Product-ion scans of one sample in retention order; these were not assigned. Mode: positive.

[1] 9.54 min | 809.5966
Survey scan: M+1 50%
130.0867, int 25 / 147.1171, int 49 / 158.8393, int 25 / 197.9730, int 12 / 204.1323, int 12 / 210.1965, int 12 / 212.2062, int 12 / 214.9007, int 12 / 272.9590, int 25 / 551.3618, int 25 / 607.4119, int 25 / 663.4824, int 100 / 708.5008, int 25 / 791.3088, int 25

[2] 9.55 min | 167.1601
47.0492, int 50 / 82.0529, int 50 / 85.0005, int 50 / 94.0736, int 50 / 96.0743, int 50 / 103.0097, int 50 / 108.0493, int 50 / 110.0791, int 50 / 122.0622, int 50 / 123.0969, int 50 / 124.1031, int 50 / 149.0703, int 50 / 150.0569, int 50 / 167.1606, int 100

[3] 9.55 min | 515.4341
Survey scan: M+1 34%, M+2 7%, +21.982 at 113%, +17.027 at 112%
64.9035, int 50 / 105.0955, int 50 / 112.1367, int 50 / 115.0228, int 50 / 143.0210, int 100 / 149.1046, int 50 / 157.0837, int 50 / 161.0291, int 50 / 165.1931, int 50 / 220.7457, int 50 / 265.0486, int 50 / 266.1274, int 50 / 272.7990, int 50 / 315.6559, int 50

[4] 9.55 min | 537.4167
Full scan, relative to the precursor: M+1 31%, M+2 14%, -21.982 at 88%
143.0227, int 3 / 147.0712, int 3 / 222.0903, int 3 / 229.2322, int 3 / 281.0732, int 6 / 281.3042, int 8 / 282.0660, int 6 / 282.2950, int 3 / 299.3210, int 5 / 329.2270, int 3 / 415.0610, int 3 / 416.0523, int 6 / 504.1278, int 8 / 537.4200, int 100

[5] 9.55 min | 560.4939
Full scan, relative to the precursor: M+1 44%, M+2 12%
46.0673, int 100 / 146.9315, int 9 / 148.9846, int 9 / 149.0875, int 9 / 151.1089, int 9 / 156.1200, int 9 / 161.0255, int 9 / 161.8755, int 9 / 167.8026, int 9 / 169.9357, int 9 / 170.1941, int 9 / 173.0089, int 9 / 537.4102, int 68 / 552.2634, int 28

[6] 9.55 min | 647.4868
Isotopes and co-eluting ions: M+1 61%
163.1547, int 50 / 165.0631, int 50 / 170.1409, int 50 / 170.9448, int 50 / 175.2287, int 50 / 176.9089, int 50 / 178.0322, int 50 / 181.0035, int 50 / 183.8793, int 50 / 186.1925, int 50 / 441.3034, int 100 / 585.1072, int 100 / 611.8608, int 100 / 645.5063, int 100

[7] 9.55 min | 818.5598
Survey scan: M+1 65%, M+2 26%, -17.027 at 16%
136.8782, int 10 / 149.8504, int 10 / 156.0813, int 100 / 157.8526, int 10 / 158.1689, int 10 / 215.1729, int 10 / 224.9774, int 10 / 232.2743, int 10 / 240.2320, int 10 / 272.1518, int 10 / 276.7593, int 10 / 277.7562, int 10 / 513.7055, int 21 / 647.4788, int 52

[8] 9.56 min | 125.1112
42.0269, int 33 / 65.0531, int 33 / 69.0470, int 67 / 70.9009, int 33 / 71.0370, int 33 / 80.0501, int 33 / 81.0503, int 67 / 83.0630, int 67 / 93.9524, int 33 / 96.0715, int 67 / 109.0802, int 67 / 110.0879, int 100 / 122.0373, int 67 / 125.1103, int 67

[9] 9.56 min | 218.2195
51.9713, int 33 / 67.0587, int 33 / 68.0498, int 33 / 71.0536, int 67 / 74.0606, int 33 / 82.0542, int 33 / 83.0527, int 33 / 84.0818, int 100 / 88.0819, int 33 / 91.0531, int 33 / 106.0789, int 33 / 108.0537, int 33 / 110.0894, int 33 / 112.0816, int 33

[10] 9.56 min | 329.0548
77.0139, int 10 / 80.9756, int 10 / 94.8549, int 5 / 98.9860, int 100 / 102.0619, int 5 / 163.8178, int 5 / 184.1596, int 5 / 188.9661, int 5 / 196.8161, int 5 / 209.1019, int 5 / 211.8073, int 5 / 223.9330, int 5 / 273.2193, int 5 / 275.9276, int 5

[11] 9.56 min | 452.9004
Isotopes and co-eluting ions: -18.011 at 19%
56.9365, int 14 / 65.9208, int 28 / 79.0048, int 14 / 98.9944, int 14 / 137.1217, int 14 / 154.8285, int 14 / 156.9516, int 14 / 197.0113, int 14 / 215.2203, int 14 / 231.9638, int 14 / 232.9838, int 14 / 234.2060, int 14 / 252.0002, int 14 / 338.9029, int 100

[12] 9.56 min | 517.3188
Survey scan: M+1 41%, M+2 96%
106.0572, int 50 / 121.1292, int 50 / 125.0002, int 50 / 135.0902, int 50 / 136.0623, int 50 / 143.0059, int 50 / 150.0207, int 50 / 195.0731, int 50 / 205.2242, int 50 / 216.8625, int 50 / 217.9566, int 50 / 221.0653, int 50 / 270.2655, int 100 / 373.0995, int 100

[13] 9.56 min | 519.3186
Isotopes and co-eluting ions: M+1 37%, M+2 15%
69.9844, int 12 / 129.8449, int 6 / 131.0439, int 6 / 133.0870, int 6 / 140.0267, int 6 / 141.8436, int 6 / 151.8717, int 6 / 157.1366, int 12 / 159.0396, int 6 / 292.8427, int 12 / 312.9029, int 12 / 359.3675, int 12 / 517.3207, int 12 / 519.3141, int 100

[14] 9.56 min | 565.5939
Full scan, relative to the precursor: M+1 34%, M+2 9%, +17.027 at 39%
155.1452, int 33 / 163.0703, int 33 / 167.1424, int 33 / 174.8568, int 33 / 175.8525, int 33 / 178.7793, int 33 / 181.0300, int 33 / 181.8762, int 33 / 231.0679, int 67 / 282.2880, int 67 / 327.3554, int 67 / 424.1348, int 67 / 519.3045, int 67 / 565.5933, int 100

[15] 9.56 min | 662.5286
147.8340, int 50 / 147.9366, int 50 / 153.1473, int 50 / 161.8683, int 50 / 166.1627, int 50 / 169.9723, int 100 / 170.8474, int 50 / 335.6741, int 100 / 372.6599, int 100 / 419.7066, int 100 / 506.0134, int 100 / 584.7809, int 100 / 592.8358, int 100 / 638.4772, int 100

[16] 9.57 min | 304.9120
78.0557, int 40 / 83.0629, int 40 / 110.0745, int 40 / 112.0919, int 40 / 123.0578, int 40 / 125.0017, int 40 / 150.0601, int 100 / 156.0811, int 60 / 184.0812, int 79 / 199.0937, int 60 / 226.1042, int 60 / 232.1113, int 60 / 244.1180, int 60 / 270.0966, int 60

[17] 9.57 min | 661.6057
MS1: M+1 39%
80.9262, int 100 / 133.9540, int 100 / 137.9505, int 100 / 155.9793, int 100 / 174.2179, int 100 / 304.0121, int 100 / 372.6675, int 100 / 453.2000, int 100 / 465.1978, int 100 / 466.0470, int 100 / 501.8987, int 100 / 553.9716, int 100 / 579.1591, int 100 / 583.7781, int 100

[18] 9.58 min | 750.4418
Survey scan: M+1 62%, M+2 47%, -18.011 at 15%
195.8706, int 18 / 231.7538, int 18 / 244.2388, int 18 / 301.2690, int 18 / 329.3465, int 18 / 347.8766, int 18 / 416.6942, int 18 / 500.8005, int 18 / 501.4801, int 18 / 604.8616, int 18 / 654.7399, int 18 / 661.6082, int 18 / 709.4135, int 100 / 714.7313, int 27

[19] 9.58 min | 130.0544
41.0396, int 27 / 43.9265, int 7 / 52.0665, int 7 / 56.0492, int 20 / 57.0691, int 13 / 58.0661, int 13 / 69.0364, int 7 / 70.0643, int 44 / 72.0831, int 7 / 74.0992, int 7 / 77.0372, int 7 / 84.0817, int 100 / 85.0302, int 20 / 87.9025, int 7

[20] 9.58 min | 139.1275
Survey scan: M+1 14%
41.0396, int 10 / 43.0184, int 20 / 54.0369, int 20 / 56.0502, int 20 / 56.9672, int 40 / 83.0603, int 40 / 89.0751, int 20 / 93.0458, int 71 / 95.0739, int 20 / 96.0700, int 20 / 121.0456, int 40 / 123.0952, int 100 / 124.0983, int 30 / 139.1283, int 40

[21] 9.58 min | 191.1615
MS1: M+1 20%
41.0387, int 6 / 45.9957, int 6 / 53.9915, int 6 / 56.0513, int 12 / 57.0776, int 6 / 59.0501, int 6 / 91.0557, int 12 / 108.9054, int 89 / 120.0811, int 18 / 132.0867, int 23 / 133.0965, int 12 / 140.1014, int 12 / 148.1125, int 100 / 174.1326, int 12

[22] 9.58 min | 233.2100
87.0770, int 33 / 89.0115, int 33 / 89.8701, int 33 / 91.0745, int 33 / 97.0311, int 33 / 98.0054, int 33 / 99.0600, int 33 / 101.9724, int 33 / 103.0695, int 33 / 107.0697, int 33 / 108.9025, int 33 / 134.0972, int 100 / 190.1694, int 100 / 201.0816, int 67

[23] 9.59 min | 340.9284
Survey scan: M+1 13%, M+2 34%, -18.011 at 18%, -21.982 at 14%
46.0663, int 100 / 126.0566, int 10 / 131.0438, int 10 / 138.0628, int 10 / 139.9185, int 10 / 141.9053, int 10 / 147.0012, int 10 / 150.0842, int 10 / 150.9170, int 10 / 152.9159, int 10 / 167.0840, int 21 / 250.9902, int 31 / 279.1395, int 21 / 283.8458, int 21

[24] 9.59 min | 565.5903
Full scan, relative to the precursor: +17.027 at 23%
82.8913, int 100 / 158.9349, int 50 / 166.0683, int 50 / 171.0622, int 50 / 183.8105, int 50 / 187.0447, int 50 / 190.9027, int 50 / 274.2630, int 100 / 282.2853, int 100 / 327.3500, int 100 / 371.7565, int 100 / 375.3419, int 100 / 437.1323, int 100 / 565.5825, int 100

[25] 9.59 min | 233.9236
45.0334, int 37 / 55.0573, int 19 / 83.0527, int 45 / 93.0473, int 15 / 101.0619, int 33 / 110.0746, int 47 / 111.0484, int 90 / 127.0781, int 19 / 151.8664, int 63 / 155.0751, int 100 / 173.0846, int 92 / 179.8689, int 19 / 207.8801, int 24 / 217.1149, int 19

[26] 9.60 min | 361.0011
117.0255, int 50 / 118.1532, int 50 / 130.0692, int 50 / 132.9977, int 50 / 135.8836, int 50 / 146.0028, int 50 / 147.8528, int 50 / 151.8681, int 50 / 151.9825, int 50 / 152.9664, int 50 / 173.0846, int 100 / 178.0584, int 100 / 223.1240, int 100 / 351.7065, int 100

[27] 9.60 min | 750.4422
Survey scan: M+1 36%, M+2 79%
95.0315, int 40 / 164.1074, int 40 / 177.8540, int 40 / 235.1984, int 40 / 296.8097, int 20 / 297.1924, int 20 / 300.0313, int 20 / 304.8730, int 20 / 308.3305, int 20 / 506.4685, int 40 / 630.7978, int 40 / 634.1342, int 40 / 709.4141, int 100 / 742.7097, int 40

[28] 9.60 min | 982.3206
65.9904, int 36 / 240.2841, int 36 / 295.7695, int 36 / 307.0905, int 36 / 314.1445, int 36 / 353.1840, int 36 / 397.3084, int 36 / 479.3784, int 36 / 505.1252, int 36 / 545.0278, int 36 / 575.7654, int 36 / 687.4274, int 36 / 945.9672, int 36 / 982.3114, int 100

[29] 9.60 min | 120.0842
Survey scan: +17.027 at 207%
40.9110, int 29 / 44.0440, int 33 / 47.0338, int 29 / 48.9527, int 29 / 49.9280, int 29 / 50.9049, int 29 / 53.0395, int 33 / 54.9718, int 33 / 56.0513, int 100 / 57.0373, int 67 / 65.0383, int 33 / 74.0666, int 33 / 84.0083, int 33 / 102.0917, int 33

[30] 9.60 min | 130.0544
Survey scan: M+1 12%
41.0415, int 33 / 43.0544, int 22 / 56.0524, int 55 / 57.0691, int 22 / 58.0704, int 11 / 60.0479, int 11 / 62.9718, int 11 / 65.9744, int 11 / 70.0678, int 22 / 77.0410, int 22 / 83.0578, int 22 / 84.0856, int 100 / 90.0808, int 11 / 95.0233, int 11

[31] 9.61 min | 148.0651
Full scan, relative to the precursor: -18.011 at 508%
41.0397, int 20 / 45.0400, int 5 / 56.0492, int 36 / 57.0543, int 10 / 64.9284, int 10 / 68.0591, int 5 / 84.0456, int 100 / 85.0886, int 15 / 102.0604, int 5 / 103.0595, int 10 / 106.9055, int 30 / 120.0504, int 5 / 130.0868, int 5 / 132.0836, int 10

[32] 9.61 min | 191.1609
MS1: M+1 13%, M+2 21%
41.0379, int 8 / 44.0477, int 9 / 44.9298, int 8 / 59.0501, int 9 / 63.0655, int 9 / 84.0186, int 9 / 85.0847, int 9 / 98.1377, int 9 / 108.9041, int 81 / 120.0905, int 9 / 132.0852, int 26 / 133.0934, int 9 / 148.1143, int 100 / 173.0329, int 9

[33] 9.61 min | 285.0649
44.0505, int 50 / 67.0990, int 50 / 67.9304, int 50 / 73.0265, int 50 / 77.0200, int 50 / 98.0750, int 50 / 105.9284, int 50 / 110.0776, int 50 / 115.0800, int 50 / 152.0691, int 100 / 155.9496, int 100 / 223.9771, int 100 / 250.9971, int 100 / 268.1072, int 100

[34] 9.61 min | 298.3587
54.9562, int 20 / 57.0713, int 20 / 59.0372, int 20 / 74.1017, int 20 / 76.9460, int 20 / 78.9873, int 20 / 89.0632, int 20 / 100.9151, int 20 / 103.0767, int 20 / 109.1021, int 20 / 119.0286, int 20 / 136.0655, int 79 / 193.1112, int 100 / 239.1266, int 59

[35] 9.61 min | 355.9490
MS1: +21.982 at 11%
64.9273, int 18 / 76.0426, int 12 / 98.9888, int 12 / 144.0193, int 6 / 147.1615, int 6 / 153.8071, int 6 / 242.9427, int 18 / 254.0881, int 12 / 287.9117, int 100 / 314.9172, int 24 / 315.9180, int 24 / 332.9373, int 12 / 342.9274, int 59 / 343.9197, int 31

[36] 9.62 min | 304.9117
46.0664, int 66 / 95.0645, int 66 / 110.0732, int 100 / 112.0920, int 66 / 113.0658, int 66 / 124.0827, int 66 / 150.0655, int 66 / 184.0776, int 100 / 199.0959, int 66 / 204.9726, int 66 / 214.1042, int 100 / 232.1158, int 100 / 243.1400, int 100 / 270.0969, int 100

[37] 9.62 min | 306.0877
57.0713, int 76 / 70.0655, int 50 / 73.0661, int 50 / 74.0098, int 50 / 76.0402, int 100 / 83.0194, int 50 / 84.0508, int 76 / 105.0753, int 50 / 112.0474, int 76 / 130.0548, int 100 / 131.0504, int 76 / 177.0397, int 50 / 181.0716, int 50 / 186.0238, int 76

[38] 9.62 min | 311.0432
46.0664, int 25 / 57.0745, int 17 / 78.9873, int 25 / 84.0444, int 17 / 95.0878, int 17 / 100.0782, int 17 / 102.0647, int 17 / 115.1329, int 17 / 128.0734, int 25 / 149.1012, int 25 / 153.0412, int 17 / 181.0697, int 25 / 223.9814, int 100 / 251.0017, int 33

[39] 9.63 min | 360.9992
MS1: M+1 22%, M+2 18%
120.9082, int 100 / 121.1014, int 100 / 122.1025, int 100 / 124.9248, int 100 / 127.9701, int 100 / 128.9624, int 100 / 133.0156, int 100 / 135.8492, int 100 / 144.9807, int 100 / 150.8343, int 100 / 151.1071, int 100 / 152.9682, int 100 / 154.9824, int 100 / 178.0978, int 100

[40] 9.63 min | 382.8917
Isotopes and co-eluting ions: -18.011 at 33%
129.0949, int 33 / 132.9654, int 33 / 138.9859, int 33 / 143.1471, int 33 / 144.0632, int 33 / 148.1384, int 33 / 148.8422, int 33 / 155.8233, int 33 / 182.0866, int 100 / 183.0855, int 67 / 187.8068, int 67 / 266.7927, int 67 / 302.1164, int 67 / 364.8766, int 67

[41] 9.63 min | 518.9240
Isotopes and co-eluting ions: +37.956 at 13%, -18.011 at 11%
135.9934, int 25 / 136.8618, int 25 / 147.0678, int 50 / 159.0698, int 50 / 164.8248, int 50 / 182.0829, int 50 / 222.0903, int 50 / 233.0632, int 50 / 281.7923, int 50 / 344.6761, int 50 / 400.9474, int 50 / 414.9723, int 50 / 422.9316, int 100 / 500.9112, int 100

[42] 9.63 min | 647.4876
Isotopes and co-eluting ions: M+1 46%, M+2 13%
213.9665, int 2 / 256.2275, int 4 / 273.7190, int 4 / 298.9054, int 4 / 333.2581, int 4 / 361.9858, int 2 / 363.8385, int 2 / 366.0803, int 2 / 366.8255, int 2 / 369.9626, int 2 / 417.2370, int 4 / 557.7562, int 4 / 622.2290, int 4 / 647.4824, int 100

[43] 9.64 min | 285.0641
69.0131, int 40 / 70.0655, int 40 / 79.8867, int 40 / 81.0718, int 40 / 83.0885, int 40 / 115.0378, int 40 / 117.0453, int 40 / 137.0673, int 40 / 160.1297, int 40 / 164.9258, int 40 / 168.0447, int 40 / 226.7705, int 60 / 267.0911, int 60 / 268.1026, int 100

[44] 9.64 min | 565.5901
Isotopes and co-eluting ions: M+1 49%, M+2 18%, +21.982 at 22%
40.9848, int 17 / 53.0139, int 17 / 58.9293, int 17 / 62.9139, int 17 / 69.9973, int 17 / 83.0821, int 17 / 145.9552, int 17 / 281.3041, int 34 / 299.3137, int 100 / 309.3308, int 26 / 310.3178, int 34 / 327.3477, int 49 / 433.2217, int 26 / 565.5864, int 67

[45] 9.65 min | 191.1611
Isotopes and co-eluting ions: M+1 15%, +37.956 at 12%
108.9085, int 44 / 132.0820, int 16 / 133.0934, int 6 / 134.0940, int 6 / 148.1161, int 100 / 149.9363, int 6 / 191.1593, int 6

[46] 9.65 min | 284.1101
45.0316, int 10 / 73.0253, int 10 / 82.0758, int 10 / 86.1015, int 10 / 87.0430, int 10 / 89.0619, int 16 / 110.9019, int 10 / 128.0702, int 10 / 132.0804, int 10 / 136.0638, int 100 / 149.0977, int 10 / 152.0605, int 21 / 200.1562, int 10 / 202.8433, int 10

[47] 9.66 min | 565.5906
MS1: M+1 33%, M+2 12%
201.0160, int 40 / 223.7458, int 40 / 225.2366, int 40 / 281.3088, int 60 / 282.2879, int 60 / 299.3210, int 100 / 309.3382, int 40 / 310.3252, int 100 / 312.2071, int 40 / 327.3452, int 100 / 340.0525, int 40 / 424.8441, int 40 / 505.8298, int 40 / 565.5897, int 79

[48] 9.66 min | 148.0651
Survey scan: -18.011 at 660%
52.0129, int 7 / 56.0535, int 14 / 57.0511, int 7 / 57.9869, int 7 / 66.0932, int 7 / 69.0540, int 7 / 74.9546, int 7 / 84.0483, int 100 / 85.0497, int 27 / 91.0571, int 7 / 106.9099, int 20 / 117.0666, int 7 / 121.8387, int 7 / 127.9065, int 7

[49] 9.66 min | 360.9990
79.9859, int 100 / 84.0508, int 100 / 102.0292, int 100 / 105.0263, int 100 / 106.9041, int 100 / 117.9532, int 100 / 151.0622, int 100 / 223.0401, int 100 / 225.2430, int 100 / 232.9516, int 100 / 239.9031, int 100 / 241.1149, int 100 / 265.0807, int 100 / 268.1096, int 100

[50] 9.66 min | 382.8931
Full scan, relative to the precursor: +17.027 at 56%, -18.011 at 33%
58.9411, int 50 / 81.1085, int 50 / 93.0866, int 50 / 111.9463, int 50 / 113.1210, int 50 / 117.8861, int 50 / 132.1176, int 50 / 144.0295, int 50 / 163.9419, int 50 / 184.8009, int 50 / 188.7845, int 50 / 203.0376, int 50 / 214.0426, int 50 / 233.1769, int 100

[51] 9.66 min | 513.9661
44.9213, int 14 / 48.0152, int 14 / 67.9154, int 14 / 100.9617, int 14 / 145.9400, int 14 / 173.8288, int 14 / 177.9291, int 14 / 193.0917, int 14 / 196.0085, int 14 / 205.1477, int 14 / 223.0275, int 14 / 260.9144, int 14 / 406.8787, int 100 / 424.8934, int 28

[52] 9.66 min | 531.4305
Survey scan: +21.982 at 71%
77.0102, int 100 / 123.0049, int 100 / 127.1177, int 100 / 184.0776, int 100 / 243.1794, int 100 / 258.8008, int 100 / 278.0678, int 100 / 279.1422, int 100 / 281.6909, int 100 / 298.0702, int 100 / 298.3662, int 100 / 321.0068, int 100 / 332.2813, int 100 / 345.2033, int 100

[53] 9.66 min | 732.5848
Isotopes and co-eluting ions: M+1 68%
85.0173, int 50 / 88.8618, int 50 / 120.9885, int 50 / 184.0719, int 100 / 235.8046, int 50 / 273.7678, int 50 / 279.9081, int 50 / 307.2901, int 50 / 327.3732, int 50 / 362.0446, int 50 / 371.4427, int 50 / 399.9321, int 50 / 412.1057, int 50 / 674.0806, int 100

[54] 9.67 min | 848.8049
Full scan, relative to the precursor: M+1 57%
45.9139, int 50 / 258.7352, int 50 / 276.9510, int 50 / 331.1193, int 50 / 405.2758, int 50 / 433.2365, int 50 / 442.1954, int 50 / 463.9382, int 50 / 472.0526, int 50 / 535.2978, int 50 / 549.5124, int 50 / 551.5205, int 50 / 568.1060, int 50 / 745.9268, int 100

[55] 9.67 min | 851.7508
68.9536, int 33 / 121.1493, int 33 / 171.7873, int 33 / 174.9609, int 33 / 201.9856, int 33 / 220.1844, int 33 / 262.1190, int 33 / 280.1104, int 33 / 286.0334, int 33 / 444.2487, int 67 / 473.8926, int 67 / 653.7987, int 67 / 797.7625, int 67 / 851.7411, int 100

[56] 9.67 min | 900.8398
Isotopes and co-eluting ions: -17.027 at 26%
73.0829, int 40 / 216.1780, int 20 / 217.1254, int 40 / 245.0458, int 20 / 246.0897, int 20 / 279.3230, int 40 / 295.0594, int 40 / 407.7579, int 40 / 601.5521, int 100 / 603.5771, int 40 / 609.6484, int 40 / 664.6635, int 40 / 861.8030, int 40 / 900.8351, int 80

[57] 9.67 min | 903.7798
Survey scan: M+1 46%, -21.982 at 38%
194.1144, int 14 / 212.0548, int 14 / 266.8110, int 28 / 274.2330, int 28 / 307.2458, int 14 / 309.3284, int 14 / 339.3092, int 28 / 369.0981, int 28 / 570.3626, int 28 / 574.0303, int 28 / 603.5979, int 28 / 604.5823, int 28 / 848.8274, int 28 / 903.7690, int 100

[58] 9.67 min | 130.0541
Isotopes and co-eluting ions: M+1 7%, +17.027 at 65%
41.0397, int 33 / 42.0378, int 5 / 42.9687, int 5 / 44.0505, int 5 / 45.0353, int 5 / 56.0513, int 73 / 57.0702, int 37 / 67.0599, int 10 / 70.0667, int 39 / 71.0489, int 10 / 77.0422, int 10 / 84.0830, int 100 / 85.0316, int 10 / 103.0567, int 10

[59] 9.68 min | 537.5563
41.9276, int 37 / 79.1073, int 37 / 147.0712, int 56 / 148.0682, int 37 / 150.9310, int 37 / 165.8747, int 37 / 281.0685, int 93 / 281.3042, int 56 / 282.0566, int 93 / 282.2927, int 56 / 283.0606, int 74 / 299.3210, int 100 / 416.0551, int 56 / 417.0562, int 56

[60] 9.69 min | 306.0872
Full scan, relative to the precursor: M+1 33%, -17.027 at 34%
76.0414, int 58 / 84.0470, int 44 / 92.0239, int 29 / 130.0532, int 100 / 131.0488, int 44 / 160.0089, int 44 / 168.1068, int 29 / 177.0361, int 58 / 181.0660, int 29 / 186.0296, int 29 / 214.0221, int 29 / 224.9058, int 29 / 243.0612, int 29 / 271.8876, int 29

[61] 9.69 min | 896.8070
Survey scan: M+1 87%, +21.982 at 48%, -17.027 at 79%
90.9003, int 26 / 160.0551, int 26 / 180.0180, int 26 / 237.9178, int 26 / 311.3215, int 26 / 345.0363, int 26 / 345.1460, int 26 / 437.2946, int 26 / 556.5522, int 26 / 597.4885, int 26 / 599.5342, int 39 / 601.5386, int 26 / 605.1564, int 26 / 896.7991, int 100

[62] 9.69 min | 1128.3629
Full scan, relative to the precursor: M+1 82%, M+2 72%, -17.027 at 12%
69.0996, int 66 / 193.9187, int 66 / 219.2221, int 66 / 260.0005, int 66 / 321.8232, int 66 / 326.1768, int 66 / 348.2836, int 66 / 355.0885, int 66 / 429.1132, int 100 / 451.8494, int 66 / 463.1064, int 66 / 466.7579, int 66 / 471.7109, int 66 / 516.9247, int 66

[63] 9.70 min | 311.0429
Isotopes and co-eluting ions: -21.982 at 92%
46.0654, int 25 / 57.0703, int 16 / 78.0199, int 16 / 115.0455, int 8 / 116.9511, int 8 / 120.8974, int 16 / 181.0754, int 16 / 196.9719, int 16 / 199.0960, int 16 / 213.2046, int 16 / 223.9836, int 100 / 250.9995, int 16 / 269.1163, int 16 / 293.1580, int 16

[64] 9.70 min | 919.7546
137.8534, int 24 / 265.7677, int 24 / 335.8158, int 12 / 337.3732, int 12 / 337.8974, int 12 / 341.9109, int 12 / 344.3788, int 12 / 346.2016, int 12 / 431.1331, int 24 / 792.2944, int 24 / 806.7709, int 24 / 837.4425, int 24 / 883.7664, int 24 / 919.7592, int 100

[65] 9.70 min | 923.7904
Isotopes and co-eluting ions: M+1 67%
340.1616, int 14 / 401.2262, int 7 / 403.1540, int 7 / 403.7016, int 7 / 411.3474, int 7 / 411.7180, int 7 / 412.8023, int 7 / 414.0997, int 7 / 468.3898, int 14 / 668.2265, int 14 / 722.5196, int 14 / 905.9635, int 14 / 919.7592, int 21 / 923.7785, int 100

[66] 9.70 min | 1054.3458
147.0917, int 35 / 224.0046, int 35 / 355.0673, int 52 / 378.4365, int 35 / 407.0801, int 35 / 429.0899, int 35 / 500.1317, int 35 / 503.1376, int 35 / 678.2104, int 35 / 768.4840, int 35 / 773.3460, int 35 / 923.8041, int 35 / 954.7542, int 35 / 1054.3345, int 100

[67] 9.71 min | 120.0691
41.0433, int 6 / 43.0038, int 6 / 46.0330, int 6 / 49.9320, int 6 / 54.0381, int 6 / 56.0503, int 100 / 57.0352, int 30 / 58.0683, int 18 / 59.0805, int 6 / 60.0436, int 6 / 65.0407, int 18 / 74.0618, int 24 / 102.0932, int 24 / 103.0554, int 12

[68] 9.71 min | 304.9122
50.0632, int 33 / 60.0371, int 33 / 66.0179, int 33 / 72.9677, int 33 / 78.9849, int 33 / 83.0605, int 33 / 84.0458, int 33 / 112.0891, int 67 / 121.9102, int 67 / 150.0587, int 67 / 199.0921, int 67 / 242.1069, int 67 / 243.1380, int 67 / 270.0971, int 100

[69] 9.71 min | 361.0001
73.0950, int 50 / 75.0094, int 50 / 79.9822, int 50 / 93.0216, int 50 / 115.8458, int 50 / 122.0576, int 50 / 136.0656, int 100 / 140.0135, int 50 / 141.9877, int 50 / 143.0799, int 50 / 157.0768, int 50 / 159.0114, int 50 / 163.9007, int 50 / 165.0451, int 50

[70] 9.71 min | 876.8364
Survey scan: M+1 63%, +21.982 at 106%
74.9230, int 37 / 81.0946, int 37 / 176.7913, int 37 / 292.3453, int 18 / 294.9197, int 18 / 396.2088, int 37 / 401.8430, int 37 / 575.5436, int 37 / 577.5379, int 100 / 579.5188, int 37 / 603.5673, int 92 / 672.0869, int 37 / 799.5901, int 37 / 822.8497, int 37

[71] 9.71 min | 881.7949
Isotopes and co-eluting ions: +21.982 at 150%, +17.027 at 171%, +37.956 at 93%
147.0577, int 12 / 177.1727, int 6 / 179.9633, int 6 / 197.0943, int 6 / 216.8316, int 6 / 238.9639, int 12 / 272.2100, int 12 / 287.0923, int 12 / 359.2346, int 12 / 361.3500, int 12 / 577.5480, int 12 / 743.6722, int 12 / 845.8417, int 12 / 881.7917, int 100

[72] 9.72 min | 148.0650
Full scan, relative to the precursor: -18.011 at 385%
41.0388, int 11 / 56.0524, int 16 / 84.0470, int 100 / 85.0524, int 10 / 106.9086, int 10

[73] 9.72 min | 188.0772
41.0145, int 33 / 41.9541, int 33 / 47.0493, int 33 / 55.0521, int 33 / 62.9318, int 67 / 68.0580, int 33 / 71.0489, int 33 / 72.0833, int 100 / 84.0870, int 100 / 91.0572, int 67 / 97.0701, int 67 / 98.0710, int 67 / 100.0769, int 67 / 118.0694, int 67

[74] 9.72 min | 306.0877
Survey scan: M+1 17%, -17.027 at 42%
76.0439, int 100 / 84.0458, int 67 / 112.0252, int 67 / 130.0533, int 100 / 131.0473, int 100 / 158.0311, int 67 / 161.9042, int 67 / 177.0511, int 67 / 181.0642, int 67 / 185.0438, int 67 / 186.0278, int 67 / 243.0503, int 100 / 268.7407, int 67 / 288.0766, int 67

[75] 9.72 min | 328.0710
57.0713, int 20 / 65.8912, int 20 / 75.0253, int 20 / 88.0411, int 20 / 98.9889, int 100 / 138.0565, int 31 / 140.1133, int 20 / 156.0692, int 20 / 163.0364, int 20 / 198.0801, int 31 / 208.1419, int 41 / 236.1394, int 31 / 254.1489, int 31 / 310.2241, int 31

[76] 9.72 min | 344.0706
70.0644, int 6 / 88.0424, int 14 / 89.0634, int 6 / 98.9861, int 100 / 133.0919, int 6 / 158.1655, int 6 / 174.9964, int 8 / 206.0850, int 6 / 251.0197, int 6 / 327.0938, int 39

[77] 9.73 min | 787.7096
54.0081, int 33 / 122.0017, int 33 / 137.8254, int 33 / 163.8629, int 33 / 166.0723, int 33 / 183.8719, int 33 / 217.1442, int 33 / 276.7432, int 33 / 279.7251, int 33 / 286.0289, int 33 / 296.1664, int 33 / 376.8390, int 33 / 782.3222, int 67 / 787.7048, int 100

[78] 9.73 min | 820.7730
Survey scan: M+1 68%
113.0300, int 33 / 115.0591, int 33 / 125.0318, int 33 / 137.9640, int 33 / 159.9503, int 33 / 190.1253, int 33 / 215.1030, int 33 / 215.8023, int 33 / 226.9465, int 33 / 230.0225, int 33 / 525.9265, int 67 / 547.4921, int 67 / 549.5327, int 100 / 575.5336, int 67

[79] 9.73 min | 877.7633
159.9930, int 15 / 173.0997, int 15 / 176.2200, int 15 / 205.0795, int 15 / 234.0772, int 15 / 241.1654, int 15 / 243.0372, int 15 / 246.1230, int 15 / 576.5320, int 30 / 578.5483, int 45 / 604.5622, int 30 / 705.5984, int 30 / 841.8044, int 30 / 877.7693, int 100

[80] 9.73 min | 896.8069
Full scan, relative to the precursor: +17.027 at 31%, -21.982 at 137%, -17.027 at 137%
155.0806, int 20 / 156.1271, int 20 / 187.9611, int 20 / 234.0664, int 20 / 242.1223, int 20 / 244.8151, int 20 / 356.7113, int 20 / 373.8168, int 20 / 378.2590, int 20 / 400.9140, int 20 / 401.4854, int 20 / 599.5414, int 60 / 842.8486, int 60 / 896.8123, int 100

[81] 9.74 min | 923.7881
53.0662, int 20 / 118.1350, int 20 / 161.9239, int 10 / 164.0536, int 10 / 172.9444, int 10 / 175.9123, int 20 / 189.2253, int 10 / 207.0363, int 10 / 215.0762, int 10 / 259.9780, int 20 / 522.8402, int 20 / 724.6257, int 20 / 886.4595, int 20 / 923.7833, int 100

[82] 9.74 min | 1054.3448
182.7778, int 17 / 184.8107, int 17 / 219.2159, int 17 / 243.7871, int 17 / 246.2134, int 17 / 280.9274, int 17 / 281.0617, int 17 / 285.7105, int 17 / 334.8227, int 17 / 337.0301, int 17 / 351.4250, int 17 / 503.1348, int 52 / 923.8174, int 35 / 1054.3351, int 100

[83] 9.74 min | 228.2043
55.0563, int 50 / 56.9726, int 50 / 69.0727, int 50 / 80.0376, int 50 / 81.0757, int 50 / 84.0793, int 50 / 91.0572, int 50 / 93.0759, int 100 / 95.0906, int 50 / 97.1020, int 50 / 107.0699, int 50 / 109.1023, int 50 / 112.0579, int 50 / 146.0386, int 100

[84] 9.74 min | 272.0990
52.9066, int 11 / 58.0651, int 22 / 67.0531, int 11 / 71.0845, int 22 / 75.0313, int 100 / 81.0693, int 11 / 83.0643, int 11 / 96.0482, int 11 / 98.0766, int 11 / 105.0567, int 11 / 114.0708, int 11 / 117.0743, int 22 / 226.1765, int 22 / 228.8623, int 22

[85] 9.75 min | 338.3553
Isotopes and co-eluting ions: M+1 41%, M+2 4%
55.0553, int 23 / 57.0724, int 23 / 67.0554, int 23 / 69.0704, int 100 / 76.9400, int 23 / 83.0874, int 35 / 88.0793, int 23 / 95.0879, int 23 / 97.1061, int 46 / 100.0812, int 46 / 107.0917, int 35 / 111.0826, int 46 / 135.1214, int 23 / 182.0849, int 23

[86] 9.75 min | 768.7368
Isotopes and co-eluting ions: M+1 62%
171.1986, int 33 / 182.0622, int 33 / 185.9511, int 33 / 188.9547, int 33 / 191.8577, int 33 / 202.8096, int 33 / 453.9133, int 67 / 509.4688, int 67 / 523.4832, int 100 / 574.4148, int 67 / 576.9370, int 67 / 603.4086, int 67 / 714.4398, int 67 / 714.7892, int 67

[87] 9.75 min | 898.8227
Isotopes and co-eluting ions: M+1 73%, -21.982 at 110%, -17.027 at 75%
162.9826, int 10 / 165.1607, int 10 / 172.8224, int 10 / 396.6846, int 19 / 457.7480, int 19 / 467.3960, int 19 / 515.9828, int 19 / 546.5980, int 19 / 599.5311, int 48 / 601.5424, int 51 / 603.5674, int 19 / 765.4487, int 19 / 881.8169, int 19 / 898.8293, int 100

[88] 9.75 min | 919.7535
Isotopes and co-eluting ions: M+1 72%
212.0346, int 17 / 218.1373, int 17 / 220.0845, int 17 / 221.0801, int 17 / 222.9039, int 17 / 240.0275, int 17 / 249.1595, int 17 / 249.9899, int 17 / 253.8824, int 17 / 369.1443, int 34 / 599.5139, int 34 / 762.5585, int 34 / 898.8209, int 34 / 919.7639, int 100

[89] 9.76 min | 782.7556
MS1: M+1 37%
120.0660, int 19 / 122.0933, int 19 / 123.0190, int 19 / 128.8843, int 19 / 178.1617, int 19 / 180.8165, int 19 / 211.7809, int 19 / 495.4629, int 39 / 509.4845, int 86 / 523.5023, int 100 / 537.5214, int 58 / 551.5342, int 31 / 663.4978, int 31 / 782.7662, int 39

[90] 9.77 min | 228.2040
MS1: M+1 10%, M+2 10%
55.0542, int 100 / 67.0576, int 60 / 81.0756, int 40 / 83.0886, int 60 / 91.0559, int 40 / 95.0878, int 79 / 105.0725, int 40 / 109.1067, int 40 / 133.1130, int 40 / 145.1856, int 40 / 147.8427, int 40 / 223.7566, int 40 / 224.0047, int 40 / 224.1730, int 40

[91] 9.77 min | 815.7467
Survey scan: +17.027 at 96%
48.9213, int 100 / 67.9653, int 100 / 96.1033, int 100 / 198.9156, int 100 / 206.1051, int 100 / 272.7528, int 100 / 274.2054, int 100 / 275.7924, int 100 / 391.0394, int 100 / 487.7322, int 100 / 521.9022, int 100 / 571.2965, int 100 / 597.2689, int 100 / 652.9658, int 100

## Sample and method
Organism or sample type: Homo sapiens
MS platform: ABI Sciex 6600 TripleTOF
Strain: MCF-7
Material: breast cancer cells
Genotype: wild type
Sample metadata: chromatography: Reversed phase; ACQUITY UPLC BEH Amide (100 x 2.1mm,1.7um)
Data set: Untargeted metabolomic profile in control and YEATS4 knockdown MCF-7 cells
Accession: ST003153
